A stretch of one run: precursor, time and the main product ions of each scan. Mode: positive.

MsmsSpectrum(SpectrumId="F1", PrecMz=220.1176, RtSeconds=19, m_z=np.array([202.0999, 90.0535, 184.0905, 185.0736, 124.0709, 142.0816, 116.0315, 167.0673, 185.1133, 72.0424, 98.0213, 139.0692, 103.0727, 121.0610, 85.0616, 166.0823, 70.0288, 149.0545, 203.0822, 174.1069, 67.0519, 131.0475]), h=np.array([999, 496, 474, 325, 244, 220, 193, 170, 156, 135, 122, 108, 102, 101, 98, 92, 91, 81, 79, 69, 61, 50]))

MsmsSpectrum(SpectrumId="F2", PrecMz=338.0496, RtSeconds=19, m_z=np.array([179.0400, 177.0432, 285.0454, 88.0647, 71.0388, 232.0429, 283.0510, 230.0455, 338.0515, 105.0901, 196.0690, 194.0692, 141.0654, 90.0616]), h=np.array([999, 958, 221, 206, 187, 129, 66, 63, 58, 58, 49, 44, 44, 41]))

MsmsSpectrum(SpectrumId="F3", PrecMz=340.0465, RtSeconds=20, m_z=np.array([179.0401, 181.0371, 177.0430, 287.0448, 88.0640, 285.0465, 232.0432, 71.0388, 234.0403, 90.0614, 196.0672, 73.0364, 340.0471]), h=np.array([999, 368, 362, 178, 95, 89, 84, 83, 69, 56, 50, 47, 42]))

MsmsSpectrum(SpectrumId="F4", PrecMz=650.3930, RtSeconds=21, m_z=np.array([633.3915, 641.8815, 133.0856, 615.3398, 177.1130, 642.3795, 89.0603, 300.1413, 299.1392, 597.3290, 633.8762, 221.1402, 327.2027, 632.2344, 191.1275, 229.1437, 532.2330, 381.2516]), h=np.array([999, 597, 281, 185, 168, 142, 129, 118, 114, 112, 92, 79, 79, 53, 49, 48, 40, 40]))

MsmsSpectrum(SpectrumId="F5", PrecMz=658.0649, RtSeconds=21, m_z=np.array([527.1529, 630.1478, 133.0859, 462.2036, 641.4048, 649.8959, 640.8983, 365.1079, 581.2304, 177.1088, 473.2530, 472.3083, 516.2906, 640.3776, 640.2860, 622.2339, 89.0612, 301.1122, 649.4066, 623.3926, 147.1008, 533.3351]), h=np.array([999, 596, 526, 482, 429, 429, 368, 334, 328, 311, 290, 287, 279, 270, 263, 260, 227, 218, 214, 213, 207, 200]))

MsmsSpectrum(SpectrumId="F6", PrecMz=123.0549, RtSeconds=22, m_z=np.array([123.0515, 80.0480, 78.0324, 53.0399, 96.0416, 106.0241, 51.0239, 79.0417]), h=np.array([999, 361, 109, 47, 23, 22, 17, 15]))

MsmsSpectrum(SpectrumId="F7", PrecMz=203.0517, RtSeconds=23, m_z=np.array([120.9664, 203.0533]), h=np.array([999, 299]))

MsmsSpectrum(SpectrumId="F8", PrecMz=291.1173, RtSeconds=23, m_z=np.array([291.1163, 274.1733, 256.1634, 193.0010, 150.9754, 216.9328, 123.0779, 124.0822, 208.9980, 170.0892, 116.8924, 192.9812, 169.0851, 273.1665, 233.0751, 187.0957, 209.0541, 136.9404, 208.9689, 152.0757, 81.0685, 159.0253]), h=np.array([999, 131, 70, 69, 43, 33, 29, 29, 29, 28, 25, 25, 25, 24, 24, 24, 23, 20, 17, 14, 13, 13]))

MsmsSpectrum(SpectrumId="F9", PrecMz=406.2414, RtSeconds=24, m_z=np.array([257.1739, 406.2361, 389.2167, 371.2070, 324.0677, 308.0958, 371.2445, 241.9953, 208.0106, 389.2530, 210.0109, 243.1580, 201.1106, 229.1426, 171.1001, 136.9400, 323.0596, 275.1857, 132.1017, 225.9696, 207.9890, 307.9232]), h=np.array([999, 541, 462, 382, 329, 278, 274, 208, 198, 184, 158, 154, 135, 135, 128, 109, 108, 91, 85, 74, 71, 70]))

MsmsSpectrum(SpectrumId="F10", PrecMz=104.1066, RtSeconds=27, m_z=np.array([104.1092, 60.0845, 58.0684, 59.0760]), h=np.array([999, 403, 282, 31]))

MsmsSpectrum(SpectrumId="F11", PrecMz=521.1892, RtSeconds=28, m_z=np.array([486.3125, 521.1904, 504.3276, 229.1433, 258.1761, 230.1465, 316.2203, 257.1753, 428.2740, 315.2175]), h=np.array([999, 811, 163, 93, 54, 53, 53, 52, 51, 44]))

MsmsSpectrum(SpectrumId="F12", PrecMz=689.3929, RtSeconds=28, m_z=np.array([425.1351, 689.4004, 591.2921, 607.2599, 409.1636]), h=np.array([999, 787, 421, 134, 90]))

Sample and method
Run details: run type: pooled QC; method: positive mode
Data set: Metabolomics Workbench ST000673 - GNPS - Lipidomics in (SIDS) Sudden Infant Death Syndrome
